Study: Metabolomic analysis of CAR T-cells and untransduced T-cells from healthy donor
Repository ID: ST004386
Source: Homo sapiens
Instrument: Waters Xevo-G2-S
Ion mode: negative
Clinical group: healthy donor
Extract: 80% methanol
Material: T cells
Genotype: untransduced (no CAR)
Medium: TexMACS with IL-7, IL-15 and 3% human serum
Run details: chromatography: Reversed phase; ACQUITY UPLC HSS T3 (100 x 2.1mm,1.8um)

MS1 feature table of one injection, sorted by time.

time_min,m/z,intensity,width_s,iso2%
1.40,790.107,1.1e4,5,-
1.40,535.056,1.1e4,12,-
1.40,343.993,9.2e3,4,-
1.40,160.066,8.6e3,5,-
1.40,281.045,6.6e3,5,-
1.40,119.055,6.5e3,5,-
1.40,636.997,5.8e3,4,-
1.40,746.044,5.1e3,9,-
1.40,568.075,5.1e3,9,-
1.40,416.073,4.6e3,5,-
1.40,651.075,4.5e3,4,-
1.40,676.026,4.3e3,4,-
1.42,696.064,2.7e4,11,-
1.42,649.020,1.5e4,12,-
1.42,322.006,1.1e4,5,-
1.42,561.988,8.0e3,14,-
1.42,708.012,6.9e3,12,-
1.42,530.919,6.6e3,19,-
1.42,294.057,6.5e3,5,-
1.42,764.003,5.6e3,9,-
1.42,592.917,5.4e3,12,-
1.42,674.069,4.9e3,9,-
1.42,677.024,4.7e3,4,-
1.42,241.021,3.8e3,7,-
1.44,540.951,2.2e4,15,-
1.44,655.035,1.8e4,12,-
1.44,654.906,1.6e4,11,-
1.44,435.132,8.9e3,5,-
1.44,236.923,7.0e3,28,-
1.44,154.907,6.4e3,9,-
1.44,718.047,6.0e3,8,-
1.44,671.001,5.2e3,8,-
1.44,234.937,5.1e3,8,-
1.44,740.208,4.8e3,4,-
1.44,614.899,4.5e3,14,-
1.44,678.873,4.4e3,24,-
1.45,424.990,3.5e4,25,-
1.45,180.920,2.0e4,35,-
1.45,551.911,2.0e4,15,-
1.45,260.885,1.6e4,13,-
1.45,186.937,1.5e4,10,-
1.45,238.885,1.2e4,9,-
1.45,590.935,1.0e4,15,-
1.45,553.899,6.7e3,15,-
1.45,152.922,6.3e3,25,-
1.45,523.910,6.1e3,13,-
1.45,254.866,6.1e3,10,-
1.45,575.878,5.9e3,15,-
1.45,185.886,5.6e3,11,-
1.45,176.908,5.6e3,15,-
1.45,315.843,5.5e3,8,-
1.45,156.903,5.0e3,12,-
1.45,244.899,4.9e3,8,-
1.45,785.982,4.6e3,11,-
1.45,544.944,4.4e3,20,-
1.45,605.939,4.3e3,11,-
1.45,405.012,4.2e3,17,-
1.45,616.875,4.0e3,8,-
1.45,513.881,4.0e3,12,-
1.45,358.860,3.7e3,8,-
1.47,485.995,8.7e3,17,-
1.47,522.964,5.4e3,20,-
1.47,486.961,5.1e3,7,-
1.47,492.974,4.9e3,23,-
1.47,240.877,4.4e3,35,-
1.47,446.971,4.3e3,24,-
1.49,188.053,2.9e4,4,-
1.49,464.013,2.8e4,24,-
1.49,491.897,1.1e4,22,-
1.49,170.891,7.4e3,10,-
1.49,186.867,5.4e3,10,-
1.49,809.974,3.8e3,11,-
1.51,345.144,2.7e4,4,-
1.51,320.072,2.6e4,7,-
1.51,283.173,2.4e4,4,-
1.51,404.011,2.1e4,22,-
1.51,626.043,1.8e4,5,-
1.51,610.057,1.4e4,5,-
1.51,413.135,1.4e4,4,-
1.51,334.002,1.2e4,5,-
1.51,361.117,1.2e4,4,-
1.51,252.022,1.1e4,5,-
1.51,588.032,1.0e4,11,-
1.51,712.004,1.0e4,5,-
1.51,366.038,1.0e4,5,-
1.51,190.048,1.0e4,5,-
1.51,609.020,9.7e3,12,-
1.51,412.076,9.3e3,4,-
1.51,440.025,8.9e3,5,-
1.51,246.071,8.4e3,5,-
1.51,386.010,7.8e3,8,-
1.51,304.076,7.4e3,7,-
1.51,255.968,6.9e3,4,-
1.51,312.020,6.8e3,5,-
1.51,479.979,6.6e3,22,-
1.51,242.108,6.0e3,6,-
1.51,281.984,6.0e3,10,-
1.51,236.042,5.8e3,6,-
1.51,589.094,5.4e3,7,-
1.51,219.989,5.0e3,5,-
1.51,391.968,4.8e3,4,-
1.51,234.874,4.6e3,12,-
1.51,218.914,4.3e3,15,-
1.51,239.996,4.2e3,11,-
1.51,567.979,4.0e3,4,-
1.52,284.048,6.1e3,8,-
1.52,807.981,4.2e3,5,-
1.54,270.097,6.2e3,6,-
1.56,257.827,9.4e3,4,-
1.56,506.000,5.4e3,4,-
1.56,352.944,5.0e3,4,-
1.57,117.024,3.6e4,6,-
1.57,236.976,3.1e4,5,-
1.57,206.994,2.9e4,5,-
1.57,301.001,2.8e4,4,-
1.57,280.944,2.7e4,5,-
1.57,258.958,2.6e4,5,-
1.57,294.984,2.4e4,4,-
1.57,279.013,2.4e4,4,-
1.57,139.006,2.2e4,6,-
1.57,274.926,1.9e4,5,-
1.57,256.977,1.7e4,4,-
1.57,196.966,1.6e4,6,-
1.57,190.949,1.5e4,6,-
1.57,252.945,1.4e4,6,-
1.57,243.887,1.2e4,5,-
1.57,198.962,1.1e4,6,-
1.57,234.940,1.1e4,11,-
1.57,255.829,9.6e3,4,-
1.57,277.001,9.2e3,4,-
1.57,184.999,8.3e3,5,-
1.57,270.985,7.4e3,4,-
1.57,298.983,6.9e3,5,-
1.57,268.967,6.5e3,4,-
1.57,192.946,6.4e3,4,-
1.57,209.018,5.7e3,12,-
1.57,204.970,4.3e3,5,-
1.59,286.064,1.4e4,6,-
1.59,354.059,5.4e3,5,-
1.59,386.113,3.8e3,7,-
1.61,147.035,1.5e4,6,-
1.61,364.129,1.0e4,10,-
1.61,588.022,8.5e3,7,-
1.61,609.006,5.2e3,7,-
1.61,316.056,5.2e3,7,-
1.61,688.013,4.9e3,7,-
1.61,330.061,4.0e3,6,-
1.63,283.172,3.4e4,4,-
1.63,244.075,3.2e4,6,29
1.63,188.051,2.6e4,6,-
1.63,413.133,2.0e4,4,-
1.63,361.118,2.0e4,4,-
1.63,329.166,1.8e4,4,-
1.63,270.049,1.7e4,5,-
1.63,130.056,1.5e4,5,-
1.63,481.123,1.3e4,4,-
1.63,220.064,1.2e4,12,-
1.63,366.038,1.2e4,6,-
1.63,412.076,1.1e4,5,-
1.63,234.046,1.0e4,7,-
1.63,334.003,9.8e3,6,-
1.63,190.048,9.5e3,5,-
1.63,666.003,8.5e3,5,-
1.63,430.236,8.5e3,4,-
1.63,403.108,8.4e3,3,-
1.63,718.119,8.4e3,11,-
1.63,566.215,7.9e3,3,-
1.63,351.090,7.1e3,4,-
1.63,549.111,7.1e3,4,-
1.63,188.015,7.0e3,4,-
1.63,498.223,6.8e3,4,-
1.63,266.001,6.7e3,6,-
1.63,757.140,6.3e3,10,-
1.63,290.056,6.0e3,7,-
1.63,335.117,5.7e3,4,-
1.63,429.108,5.3e3,4,-
1.63,471.096,5.1e3,10,-
1.63,230.018,5.0e3,13,-
1.63,158.953,4.5e3,14,-
1.63,475.105,4.4e3,4,-
1.63,296.047,4.0e3,13,-
1.64,362.115,1.4e4,6,-
1.64,174.082,1.0e4,6,-
1.64,276.028,9.8e3,7,-
1.64,364.127,8.7e3,7,-
1.64,318.016,8.1e3,9,-
1.64,390.013,5.1e3,13,-
1.64,384.098,5.0e3,6,-
1.64,172.069,4.8e3,4,-
1.64,757.999,4.6e3,9,-
1.64,482.135,4.2e3,4,-
1.64,807.991,4.0e3,6,-
1.66,282.093,1.2e4,6,-
1.66,387.034,1.1e4,7,-
1.66,135.036,8.4e3,5,-
1.66,378.110,7.1e3,6,-
1.66,200.063,7.1e3,6,-
1.66,308.044,6.6e3,8,-
1.66,302.030,5.6e3,4,-
1.66,396.038,4.9e3,12,-
